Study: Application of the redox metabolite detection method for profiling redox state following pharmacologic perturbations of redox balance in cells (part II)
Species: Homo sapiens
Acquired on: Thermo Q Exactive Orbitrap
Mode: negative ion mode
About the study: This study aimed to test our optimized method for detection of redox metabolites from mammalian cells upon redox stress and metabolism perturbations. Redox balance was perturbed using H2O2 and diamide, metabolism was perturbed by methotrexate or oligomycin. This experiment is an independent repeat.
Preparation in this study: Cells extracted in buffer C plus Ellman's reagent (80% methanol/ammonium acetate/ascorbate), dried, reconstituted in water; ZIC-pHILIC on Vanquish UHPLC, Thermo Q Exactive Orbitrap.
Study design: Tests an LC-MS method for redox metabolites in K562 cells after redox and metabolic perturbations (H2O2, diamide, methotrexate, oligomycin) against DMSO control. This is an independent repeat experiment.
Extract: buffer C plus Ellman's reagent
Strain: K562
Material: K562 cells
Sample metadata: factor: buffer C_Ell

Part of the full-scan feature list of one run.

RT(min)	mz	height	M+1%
9.64	513.126	8.1e4	-
9.64	331.046	7.7e4	-
9.64	366.069	7.0e4	-
9.64	226.018	6.5e4	-
9.64	666.175	6.0e4	-
9.66	397.116	5.0e5	16
9.66	228.065	2.1e5	-
9.68	95.962	1.1e6	-
9.68	218.036	6.8e5	-
9.68	167.035	6.6e5	-
9.68	688.214	5.3e5	31
9.68	123.993	4.3e5	-
9.68	306.052	4.1e5	-
9.68	871.281	3.5e5	-
9.68	200.069	3.2e5	-
9.68	174.962	3.0e5	-
9.68	445.092	2.7e5	-
9.68	98.974	2.4e5	-
9.68	122.033	2.4e5	-
9.68	185.969	2.3e5	-
9.68	196.073	2.0e5	-
9.68	220.033	1.9e5	-
9.68	374.087	1.7e5	-
9.68	277.057	1.5e5	-
9.68	489.118	1.3e5	-
9.68	294.052	1.1e5	-
9.68	512.178	9.9e4	-
9.68	229.060	9.4e4	-
9.68	338.073	8.3e4	-
9.68	250.145	8.2e4	-
9.68	256.236	7.8e4	-
9.68	527.128	7.2e4	-
9.68	328.129	7.0e4	-
9.68	568.132	6.7e4	-
9.68	312.086	6.5e4	-
9.70	695.248	9.2e5	17
9.70	365.126	7.9e5	7
9.70	514.138	3.3e5	27
9.71	174.048	6.3e5	-
9.71	147.043	6.0e5	-
9.71	175.037	5.5e5	-
9.71	505.145	5.4e5	24
9.71	226.049	4.9e5	-
9.71	351.094	4.5e5	19
9.71	337.094	4.4e5	5
9.71	174.030	3.7e5	-
9.71	659.234	3.4e5	36
9.71	533.139	3.1e5	-
9.71	171.139	2.9e5	-
9.71	344.061	2.3e5	-
9.71	322.078	2.1e5	-
9.71	173.980	2.0e5	-
9.71	242.080	1.8e5	-
9.71	244.072	1.7e5	-
9.71	245.056	1.5e5	-
9.71	534.160	1.4e5	7
9.71	243.075	1.2e5	-
9.71	341.110	8.7e4	-
9.71	401.103	8.7e4	-
9.71	514.114	7.5e4	-
9.71	426.939	7.0e4	-
9.75	168.028	8.6e5	-
9.75	146.041	6.1e5	-
9.75	112.040	5.2e5	-
9.75	315.081	4.3e5	4
9.75	152.060	4.2e5	-
9.75	129.092	2.5e5	-
9.75	357.108	2.3e5	-
9.75	88.004	1.7e5	-
9.75	84.009	1.6e5	-
9.75	357.155	1.1e5	-
9.75	498.148	1.1e5	-
9.75	244.076	9.4e4	-
9.75	333.019	8.2e4	-
9.75	286.920	8.0e4	-
9.75	253.218	7.8e4	-
9.75	282.075	7.1e4	-
9.75	337.129	6.7e4	-
9.75	316.991	6.6e4	-
9.75	343.077	6.0e4	-
9.77	307.115	1.0e5	-
9.78	131.083	7.8e5	-
9.78	300.049	2.1e5	-
9.78	129.056	1.4e5	-
9.78	244.046	9.2e4	-
9.78	295.885	8.6e4	-
9.78	353.063	7.3e4	-
9.78	253.002	7.1e4	-
9.78	337.041	6.8e4	-
9.78	257.982	6.2e4	-
9.82	869.193	4.2e5	-
9.82	481.040	4.0e5	-
9.82	283.265	1.8e5	-
9.82	247.094	1.3e5	-
9.82	142.999	9.3e4	-
9.82	76.238	9.2e4	-
9.82	379.089	7.9e4	-
9.84	381.543	2.3e5	46
9.84	235.122	1.4e5	-
9.84	343.092	1.2e5	-
9.84	301.066	7.1e4	-
9.85	267.072	7.4e5	-
9.85	306.066	7.0e5	-
9.85	160.062	3.7e5	-
9.85	862.160	1.6e5	-
9.85	308.063	1.4e5	-
9.85	349.042	1.4e5	-
9.85	145.051	1.2e5	-
9.85	353.054	1.2e5	-
9.85	256.237	1.0e5	-
9.85	360.046	1.0e5	-
9.85	337.078	9.2e4	-
9.85	491.129	9.0e4	-
9.85	342.055	8.9e4	-
9.85	304.084	8.7e4	-
9.85	278.999	8.5e4	-
9.85	371.084	8.4e4	-
9.85	334.126	7.7e4	-
9.85	454.572	6.7e4	-
9.85	502.753	6.6e4	-
9.87	503.085	4.5e5	-
9.87	443.105	1.2e5	-
9.89	286.051	2.6e5	-
9.89	315.096	2.5e5	-
9.89	503.005	2.3e5	-
9.89	835.138	2.0e5	-
9.89	325.185	1.8e5	-
9.89	205.529	1.5e5	-
9.89	179.046	1.4e5	-
9.89	508.054	1.3e5	-
9.89	223.029	1.1e5	-
9.89	284.054	9.3e4	-
9.89	95.980	8.0e4	-
9.89	269.249	7.6e4	-
9.89	330.045	6.9e4	-
9.89	362.993	6.7e4	-
9.89	350.049	6.4e4	-
9.89	229.977	6.0e4	-
9.91	272.054	9.2e5	9
9.91	375.038	3.1e5	-
9.91	459.065	2.8e5	-
9.93	412.065	7.5e5	19
9.93	197.057	5.7e5	-
9.93	175.017	5.3e5	-
9.93	123.999	5.1e5	-
9.93	260.071	4.2e5	18
9.93	226.084	4.0e5	12
9.93	137.041	3.8e5	-
9.93	220.179	2.7e5	-
9.93	214.083	2.4e5	-
9.93	197.980	2.1e5	-
9.93	87.045	2.1e5	-
9.93	154.996	2.0e5	-
9.93	342.557	1.9e5	-
9.93	199.991	1.8e5	-
9.93	105.997	1.8e5	-
9.93	125.766	1.7e5	-
9.93	354.073	1.6e5	-
9.93	343.021	1.6e5	-
9.93	169.062	1.4e5	-
9.93	161.009	1.3e5	-
9.93	202.036	1.3e5	-
9.93	254.078	1.3e5	-
9.93	421.227	1.1e5	-
9.93	287.050	1.1e5	-
9.93	151.994	1.0e5	-
9.93	335.062	1.0e5	-
9.93	365.037	9.6e4	-
9.93	487.127	9.5e4	-
9.93	473.080	9.1e4	-
9.93	76.017	8.9e4	-
9.93	270.073	8.2e4	-
9.93	320.063	7.5e4	-
9.93	503.355	7.5e4	-
9.93	374.042	7.2e4	-
9.93	306.076	6.6e4	-
9.93	628.073	6.4e4	26
9.96	525.037	8.9e5	24
9.96	675.073	5.9e5	30
9.96	75.009	5.7e5	-
9.96	503.024	3.3e5	-
9.96	363.034	3.0e5	-
9.96	930.089	2.1e5	-
9.96	198.986	1.3e5	-
9.96	151.040	1.2e5	-
9.96	341.109	1.2e5	-
9.96	157.087	1.2e5	-
9.96	168.013	1.1e5	-
9.96	98.025	9.9e4	-
9.96	448.006	9.7e4	-
9.96	393.049	8.9e4	-
9.96	466.003	8.9e4	-
9.96	389.013	8.4e4	-
9.96	319.031	7.9e4	-
9.96	392.036	7.4e4	-
9.96	503.181	6.7e4	-
9.96	337.042	6.3e4	-
9.96	482.042	6.2e4	-
9.98	447.992	1.2e5	-
10.00	435.079	6.5e5	23
10.00	346.056	4.8e5	12
10.00	229.012	2.0e5	-
10.00	396.962	1.1e5	-
10.00	541.001	1.0e5	-
10.00	323.062	8.9e4	-
10.00	229.029	8.5e4	-
10.00	697.055	8.2e4	-
10.00	371.067	8.1e4	-
10.00	290.968	7.0e4	-
10.00	118.041	6.0e4	-
10.03	446.034	4.9e5	19
10.03	237.125	2.9e5	12
10.03	487.101	1.9e5	17
10.03	382.043	1.7e5	-
10.03	369.057	1.5e5	-
10.03	502.024	1.3e5	-
10.03	251.052	1.1e5	-
10.03	163.062	9.9e4	-
10.03	187.098	8.5e4	-
10.03	381.044	8.4e4	-
10.03	569.128	8.0e4	-
10.03	185.082	7.1e4	-
10.03	576.161	6.2e4	-
10.03	118.999	6.1e4	-
10.03	253.002	6.1e4	-
10.05	337.056	1.0e6	10
10.05	239.060	9.9e4	-
10.07	112.052	6.9e5	-
10.07	386.062	3.6e5	18
10.07	429.059	1.5e5	22
10.07	166.015	1.4e5	-
10.07	449.070	1.4e5	21
10.07	275.041	1.2e5	-
10.07	415.077	1.0e5	-
10.07	274.057	7.6e4	-
10.07	139.004	7.2e4	-
10.07	257.982	6.7e4	-
10.07	250.973	6.0e4	-
10.09	393.095	6.3e5	12
10.09	637.061	2.2e5	23
10.09	548.092	9.9e4	-
10.09	542.108	6.6e4	-
10.10	232.011	8.4e5	3
10.10	120.981	7.8e5	-
10.10	298.070	6.8e5	13
10.10	289.995	6.4e5	-
10.10	313.045	6.1e5	9
10.10	130.062	4.9e5	-
10.10	843.143	4.6e5	-
10.10	323.029	4.6e5	12
10.10	259.023	4.2e5	-
10.10	604.132	4.0e5	15
10.10	815.171	2.5e5	-
10.10	654.085	2.5e5	15
10.10	274.105	2.4e5	17
10.10	186.953	1.2e5	-
10.10	122.025	1.2e5	-
10.10	403.054	1.2e5	-
10.10	231.998	1.1e5	-
10.10	102.970	1.1e5	-
10.10	265.986	1.0e5	-
10.10	261.038	9.2e4	-
10.10	494.047	8.7e4	-
10.10	159.030	7.7e4	-
10.10	158.926	7.5e4	-
10.10	98.974	7.1e4	-
10.10	294.050	6.8e4	-
10.10	626.116	6.8e4	-
10.10	212.003	6.2e4	-
10.10	157.014	6.1e4	-
10.12	443.048	3.1e5	12
10.12	501.031	1.8e5	-
10.14	211.026	2.7e5	-
10.14	176.936	2.1e5	-
10.14	606.024	2.1e5	12
10.14	755.080	1.7e5	-
10.14	210.018	1.7e5	-
10.14	865.123	1.3e5	-
10.14	377.034	1.2e5	34
10.14	247.976	1.2e5	-
10.14	164.057	1.2e5	-
10.14	210.037	9.9e4	-
10.14	152.035	9.3e4	-
10.14	311.977	7.9e4	-
10.14	170.997	7.9e4	-
10.14	116.983	7.9e4	-
10.16	232.946	1.2e5	-
10.16	484.075	1.2e5	-
10.16	243.099	1.0e5	-
10.18	99.009	6.9e5	-
10.18	202.072	2.5e5	-
10.18	817.115	1.9e5	-
10.18	111.020	1.1e5	-
10.18	447.942	7.4e4	-
10.18	103.040	7.0e4	-
10.18	103.999	6.7e4	-
10.20	613.143	8.5e5	24
10.20	303.036	5.8e5	29
10.20	380.027	3.6e5	16
10.20	591.064	7.5e4	-
10.21	345.024	9.3e5	12
10.21	338.989	7.3e5	8
10.21	377.014	3.6e5	15
10.21	112.988	2.8e5	-
10.21	839.100	2.2e5	-
10.21	443.036	8.9e4	-
10.21	789.146	8.8e4	-
10.21	465.066	8.7e4	-
10.21	313.129	8.6e4	-
10.21	248.957	8.2e4	-
10.21	322.045	7.6e4	-
10.21	402.010	7.4e4	-
10.21	563.070	6.9e4	-
10.23	379.029	7.5e5	-
10.25	628.060	4.1e5	22
10.25	260.024	3.6e5	13
10.25	407.028	1.1e5	25
10.25	118.005	1.0e5	-
10.25	425.039	8.9e4	-
10.25	193.036	7.8e4	-
10.25	246.968	7.1e4	-
10.25	116.072	6.1e4	-
10.28	143.108	8.0e5	10
10.28	258.039	7.9e5	6
10.28	80.965	2.3e5	-
10.28	333.060	9.6e4	-
10.28	74.994	8.1e4	-
10.28	171.041	7.6e4	-
10.28	110.025	7.0e4	-
10.28	191.010	7.0e4	-
10.32	166.054	4.1e5	-
10.32	458.903	3.7e5	-
10.32	145.062	3.7e5	-
10.32	295.886	2.2e5	-
10.32	297.883	1.8e5	-
10.32	866.130	1.7e5	29
10.32	76.970	1.6e5	-
10.32	227.067	1.3e5	-
10.32	155.000	1.1e5	-
10.32	135.045	9.1e4	-
10.32	181.014	6.4e4	-
10.32	123.902	6.2e4	-
10.32	223.046	6.2e4	-
10.32	239.140	6.0e4	-
10.32	159.066	5.9e4	-
10.34	395.969	1.4e5	-
10.34	443.014	6.1e4	-
10.36	401.058	1.0e6	13
10.36	383.048	1.0e6	-
10.36	91.022	9.3e5	-
10.36	253.050	3.6e5	11
10.36	382.551	2.7e5	-
10.36	171.103	1.8e5	-
10.36	229.083	1.0e5	-
10.36	263.097	9.6e4	-
10.36	250.145	9.0e4	-
10.36	432.559	8.5e4	-
10.36	94.993	8.1e4	-
10.36	112.012	7.1e4	-
10.36	156.943	6.4e4	-
10.38	380.048	7.6e4	-
10.39	99.009	9.1e5	6
10.39	80.965	2.1e5	-
10.39	489.994	1.5e5	14
10.39	343.029	1.3e5	18
10.39	81.046	1.3e5	-
10.39	233.078	1.1e5	-
10.39	511.963	1.0e5	18
10.39	169.099	9.8e4	-
10.39	295.070	8.1e4	-
10.39	361.039	7.4e4	-
10.39	405.045	6.3e4	33
10.39	120.013	5.9e4	-
10.41	239.017	7.7e5	7
10.41	347.041	6.4e5	10
10.41	421.040	6.4e5	14
10.41	419.069	3.7e5	17
10.43	148.033	4.8e5	17
10.43	231.028	2.1e5	-
10.43	439.050	2.0e5	22
10.43	384.051	1.5e5	-
10.43	105.038	9.1e4	-
10.43	321.047	8.8e4	-
10.43	281.028	8.7e4	-
10.43	95.980	8.2e4	-
10.43	121.041	7.2e4	-
10.43	260.999	7.2e4	-
10.43	359.024	6.8e4	-
10.43	96.978	6.2e4	-
10.47	149.028	3.5e5	-
10.47	152.981	3.1e5	-
10.47	166.996	2.1e5	-
10.47	405.030	1.8e5	-
10.47	228.997	1.6e5	-
10.47	425.004	1.5e5	-
10.47	130.999	1.2e5	-
10.47	213.002	9.5e4	-
10.47	197.978	9.1e4	-
10.47	459.906	7.0e4	-
10.47	421.025	6.5e4	-
